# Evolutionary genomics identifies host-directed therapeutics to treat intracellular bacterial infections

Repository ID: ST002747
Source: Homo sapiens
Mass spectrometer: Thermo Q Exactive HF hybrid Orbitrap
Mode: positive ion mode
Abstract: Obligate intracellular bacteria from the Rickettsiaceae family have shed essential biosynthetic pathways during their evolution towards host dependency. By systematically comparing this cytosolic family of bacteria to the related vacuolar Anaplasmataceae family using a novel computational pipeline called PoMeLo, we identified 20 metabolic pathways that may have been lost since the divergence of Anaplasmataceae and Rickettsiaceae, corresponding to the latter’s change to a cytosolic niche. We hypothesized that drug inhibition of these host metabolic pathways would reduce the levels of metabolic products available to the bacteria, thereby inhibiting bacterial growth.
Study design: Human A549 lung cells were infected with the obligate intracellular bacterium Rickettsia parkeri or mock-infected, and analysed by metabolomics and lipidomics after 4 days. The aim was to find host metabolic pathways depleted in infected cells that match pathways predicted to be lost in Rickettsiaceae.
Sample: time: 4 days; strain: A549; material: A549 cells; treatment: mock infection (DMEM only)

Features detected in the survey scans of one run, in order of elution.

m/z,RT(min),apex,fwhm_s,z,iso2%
1263.1699,10.49,2.5e6,4,1,-
843.6841,10.49,1.3e6,5,-,-
965.8272,10.49,1.2e6,18,-,-
1238.1585,10.49,8.9e5,2,-,-
526.4313,10.49,8.6e5,13,-,-
231.4471,10.49,7.9e5,7,-,-
899.8753,10.50,7.0e6,5,1,23
801.6932,10.50,1.7e6,3,1,-
857.8272,10.50,9.7e5,5,-,-
827.7100,10.50,9.4e6,6,1,25
369.3515,10.50,6.4e6,6,1,-
880.8276,10.50,4.0e6,5,1,-
826.7679,10.50,3.1e6,6,-,-
848.3098,10.50,1.3e6,3,-,-
1022.9014,10.50,1.0e6,6,-,-
885.8599,10.51,1.3e6,4,-,-
523.4719,10.52,6.0e6,5,1,-
866.8168,10.52,5.5e6,5,1,-
962.8158,10.52,4.0e6,16,-,-
828.7893,10.52,4.0e6,5,-,-
869.6991,10.52,2.9e6,9,1,-
832.8074,10.52,2.5e6,5,-,-
570.5470,10.52,1.7e6,5,-,-
304.1754,10.52,1.1e6,5,-,-
956.8065,10.52,4.1e6,5,1,-
849.1959,10.52,1.6e6,3,-,-
879.8183,10.53,4.8e6,7,-,-
855.7270,10.53,3.1e6,6,-,-
1026.8437,10.53,2.1e6,25,-,-
822.3268,10.53,1.4e6,4,3,-
838.7756,10.53,9.4e5,5,-,-
874.3104,10.54,1.7e6,3,-,-
849.3261,10.54,1.6e6,2,-,-
551.5030,10.54,3.5e6,9,1,-
228.1049,10.54,1.6e6,10,-,-
550.4909,10.55,8.3e6,8,-,-
301.7941,10.55,6.8e6,7,-,-
459.3542,10.55,2.2e6,15,-,-
438.3790,10.55,1.6e6,6,-,-
561.5240,10.55,9.2e5,9,-,-
854.7239,10.56,8.3e6,11,-,-
301.7893,10.56,6.9e6,11,-,-
824.7148,10.56,1.4e6,3,-,-
1047.9149,10.56,1.3e6,11,-,-
604.5383,10.57,3.5e6,11,-,-
875.2513,10.57,2.6e6,2,-,-
909.8569,10.57,2.2e6,7,-,-
229.7085,10.57,1.3e6,8,-,-
229.7141,10.57,1.1e6,8,-,-
805.7486,10.57,1.3e6,8,-,-
577.5191,10.58,9.9e6,11,-,-
348.2016,10.58,5.1e6,50,-,-
891.8099,10.58,4.9e6,9,-,-
300.1445,10.58,2.0e6,14,-,-
339.2896,10.58,1.1e6,10,-,-
1046.9116,10.59,2.1e6,9,-,-
848.3466,10.60,2.3e6,3,-,-
875.2695,10.60,2.1e6,4,-,-
578.5226,10.61,5.2e6,11,-,-
873.3019,10.61,3.0e6,3,-,-
876.2557,10.61,2.9e6,8,1,-
847.3468,10.61,2.6e6,3,-,-
850.1731,10.61,2.5e6,4,-,-
341.2434,10.61,1.2e6,4,-,-
236.2123,10.61,1.0e6,8,-,-
874.7059,10.61,5.7e6,8,-,-
1053.9303,10.61,1.3e6,5,-,-
874.6857,10.62,7.2e6,10,1,-
603.5346,10.62,6.2e6,11,-,-
602.5224,10.62,1.7e6,6,-,-
961.8906,10.63,4.0e6,9,-,-
830.7592,10.63,2.8e6,12,1,-
874.3030,10.64,2.7e6,4,-,-
875.2415,10.64,1.9e6,4,-,-
1451.0673,10.64,1.4e6,7,-,-
956.8132,10.65,8.6e5,3,-,-
956.8617,10.66,5.2e6,17,1,-
982.8230,10.66,3.9e6,4,1,-
225.1961,10.66,3.9e6,15,-,-
868.7775,10.66,1.4e6,5,1,-
952.8744,10.66,1.1e6,2,-,-
938.8161,10.67,8.6e6,14,1,-
301.7968,10.67,4.2e6,6,-,-
895.7148,10.67,2.5e6,12,-,-
1452.0729,10.67,1.2e6,8,-,-
624.6407,10.67,1.2e6,8,-,-
900.2998,10.67,1.1e6,5,-,-
988.8336,10.67,8.5e5,3,-,-
894.7925,10.67,5.1e6,5,1,-
225.2032,10.67,3.2e6,12,2,-
601.5193,10.67,3.1e6,9,-,-
225.4539,10.67,2.2e6,13,-,-
811.7578,10.67,2.0e6,10,-,-
920.8066,10.67,1.6e6,9,-,-
1503.0996,10.67,1.4e6,4,-,-
482.4056,10.67,9.2e5,13,-,-
1477.0833,10.68,1.7e6,7,1,-
966.8867,10.68,1.0e6,4,-,-
301.7911,10.69,4.2e6,5,-,-
754.7280,10.69,1.3e6,4,-,-
